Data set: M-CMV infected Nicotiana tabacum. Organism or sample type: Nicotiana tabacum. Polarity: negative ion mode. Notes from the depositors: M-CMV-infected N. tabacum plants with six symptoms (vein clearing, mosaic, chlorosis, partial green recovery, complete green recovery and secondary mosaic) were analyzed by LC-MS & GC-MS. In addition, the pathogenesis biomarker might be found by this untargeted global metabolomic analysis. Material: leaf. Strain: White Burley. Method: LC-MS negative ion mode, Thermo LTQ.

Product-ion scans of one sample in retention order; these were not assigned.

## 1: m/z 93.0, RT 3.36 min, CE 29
92.7 Th, 999
73.9 Th, 5
59.9 Th, 2
74.9 Th, 1
71.9 Th, 1

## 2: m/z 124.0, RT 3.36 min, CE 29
79.6 Th, 999
61.7 Th, 785
123.7 Th, 355
104.7 Th, 191

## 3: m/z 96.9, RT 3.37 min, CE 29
96.7 Th, 999
52.6 Th, 27

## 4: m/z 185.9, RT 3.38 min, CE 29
166.9 Th, 999
166.0 Th, 441
148.1 Th, 398
123.9 Th, 352
147.0 Th, 351
167.9 Th, 347
91.8 Th, 257
141.0 Th, 237
92.8 Th, 222
125.0 Th, 209
122.9 Th, 203
90.8 Th, 189
121.8 Th, 157
115.8 Th, 150
146.0 Th, 111
89.8 Th, 109
154.8 Th, 100
116.8 Th, 99

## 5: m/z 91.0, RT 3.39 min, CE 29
90.7 Th, 999
58.9 Th, 3
59.9 Th, 3
76.0 Th, 1
76.9 Th, 1

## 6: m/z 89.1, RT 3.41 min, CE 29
88.7 Th, 999
87.7 Th, 102

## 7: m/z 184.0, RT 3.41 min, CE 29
166.0 Th, 999
164.9 Th, 904
88.8 Th, 603
139.0 Th, 535
146.1 Th, 520
120.8 Th, 396
154.8 Th, 299
147.1 Th, 203
140.9 Th, 195
90.9 Th, 184
139.8 Th, 181
119.8 Th, 178
153.9 Th, 175
122.9 Th, 152
123.9 Th, 146
91.8 Th, 139
102.9 Th, 136
170.8 Th, 119

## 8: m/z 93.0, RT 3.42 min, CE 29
92.8 Th, 999
60.9 Th, 4

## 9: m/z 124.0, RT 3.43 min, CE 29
61.8 Th, 999
79.7 Th, 715
123.9 Th, 386
104.8 Th, 208
78.9 Th, 67
103.8 Th, 42

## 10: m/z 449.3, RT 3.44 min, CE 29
240.9 Th, 999
257.0 Th, 652
238.9 Th, 178
241.9 Th, 79
258.0 Th, 43

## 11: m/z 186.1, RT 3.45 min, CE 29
166.9 Th, 999
168.0 Th, 549
123.8 Th, 464
148.0 Th, 408
147.0 Th, 405
91.8 Th, 299
165.9 Th, 290
124.8 Th, 286
92.9 Th, 217
140.8 Th, 194
90.8 Th, 171
149.0 Th, 160
122.9 Th, 157
115.9 Th, 152
134.7 Th, 139
121.8 Th, 129
145.9 Th, 100
135.9 Th, 93

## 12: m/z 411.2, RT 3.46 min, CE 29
220.8 Th, 999
160.9 Th, 636
149.0 Th, 196
143.0 Th, 97
189.0 Th, 95
202.9 Th, 59
130.9 Th, 46

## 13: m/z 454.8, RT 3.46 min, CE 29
340.2 Th, 999
395.1 Th, 753
322.1 Th, 324
391.2 Th, 264
411.5 Th, 259
169.3 Th, 197
145.0 Th, 168
437.4 Th, 147
313.3 Th, 121
300.1 Th, 120
291.3 Th, 96
220.8 Th, 95
419.1 Th, 79
424.2 Th, 75
410.7 Th, 70
452.1 Th, 69
438.2 Th, 63
284.8 Th, 54

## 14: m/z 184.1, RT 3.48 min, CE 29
165.8 Th, 999
164.9 Th, 632
88.7 Th, 601
145.7 Th, 511
146.9 Th, 325
138.9 Th, 285
139.9 Th, 274
120.9 Th, 260
140.9 Th, 225
155.0 Th, 224
90.8 Th, 220
91.8 Th, 202
123.8 Th, 180
132.9 Th, 162
68.6 Th, 159
92.8 Th, 155
89.8 Th, 153
119.9 Th, 143

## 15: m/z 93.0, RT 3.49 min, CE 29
92.8 Th, 999
91.9 Th, 83

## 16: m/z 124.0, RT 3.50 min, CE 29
61.8 Th, 999
79.6 Th, 879
123.8 Th, 515
104.9 Th, 243
103.8 Th, 128
90.8 Th, 74
59.8 Th, 54
92.9 Th, 51
78.4 Th, 41

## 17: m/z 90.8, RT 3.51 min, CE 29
90.7 Th, 999
70.9 Th, 4
71.9 Th, 3

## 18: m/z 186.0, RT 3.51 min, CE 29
166.9 Th, 999
147.9 Th, 587
168.0 Th, 513
123.8 Th, 483
165.9 Th, 380
146.9 Th, 362
124.9 Th, 306
90.8 Th, 303
91.9 Th, 232
92.9 Th, 177
115.9 Th, 171
121.7 Th, 164
89.9 Th, 139
122.8 Th, 123
145.8 Th, 122
116.9 Th, 122
134.9 Th, 119
141.0 Th, 117

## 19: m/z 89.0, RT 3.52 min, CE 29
88.7 Th, 999
70.9 Th, 8

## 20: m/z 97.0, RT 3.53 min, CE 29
96.8 Th, 999
52.6 Th, 31

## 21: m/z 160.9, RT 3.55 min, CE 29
116.8 Th, 999
112.8 Th, 528
130.8 Th, 456
132.8 Th, 369
100.9 Th, 264
143.0 Th, 223
88.8 Th, 216
72.8 Th, 209
82.8 Th, 125
161.0 Th, 121
96.8 Th, 113
114.8 Th, 91
58.7 Th, 91
98.8 Th, 76
87.0 Th, 63
129.3 Th, 60
84.8 Th, 59
70.8 Th, 44

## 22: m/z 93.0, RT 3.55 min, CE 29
92.7 Th, 999
72.9 Th, 5

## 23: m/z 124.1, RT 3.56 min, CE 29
61.8 Th, 999
79.6 Th, 805
123.8 Th, 319
104.9 Th, 210
103.9 Th, 73
92.0 Th, 59

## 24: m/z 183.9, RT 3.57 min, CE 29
166.0 Th, 999
165.0 Th, 821
88.8 Th, 789
138.9 Th, 433
147.0 Th, 408
145.9 Th, 380
144.8 Th, 322
120.8 Th, 314
164.0 Th, 299
154.9 Th, 297
139.9 Th, 291
91.8 Th, 255
92.8 Th, 234
89.8 Th, 215
119.8 Th, 213
90.9 Th, 209
133.9 Th, 177
154.1 Th, 161

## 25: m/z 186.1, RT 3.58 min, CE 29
167.0 Th, 999
167.9 Th, 480
123.9 Th, 468
147.0 Th, 398
148.0 Th, 330
166.0 Th, 314
124.9 Th, 298
93.0 Th, 271
122.8 Th, 196
91.9 Th, 185
141.0 Th, 172
90.8 Th, 158
115.8 Th, 151
135.9 Th, 128
121.9 Th, 117
89.9 Th, 117
149.0 Th, 113
117.0 Th, 100

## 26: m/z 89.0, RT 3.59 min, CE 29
88.9 Th, 999
87.8 Th, 138

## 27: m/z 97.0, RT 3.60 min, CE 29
96.7 Th, 999
52.6 Th, 27

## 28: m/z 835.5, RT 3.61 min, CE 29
803.4 Th, 999
804.4 Th, 376
771.3 Th, 158
772.4 Th, 89

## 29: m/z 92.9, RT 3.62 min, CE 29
92.7 Th, 999
91.9 Th, 86

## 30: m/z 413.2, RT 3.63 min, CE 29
353.2 Th, 999
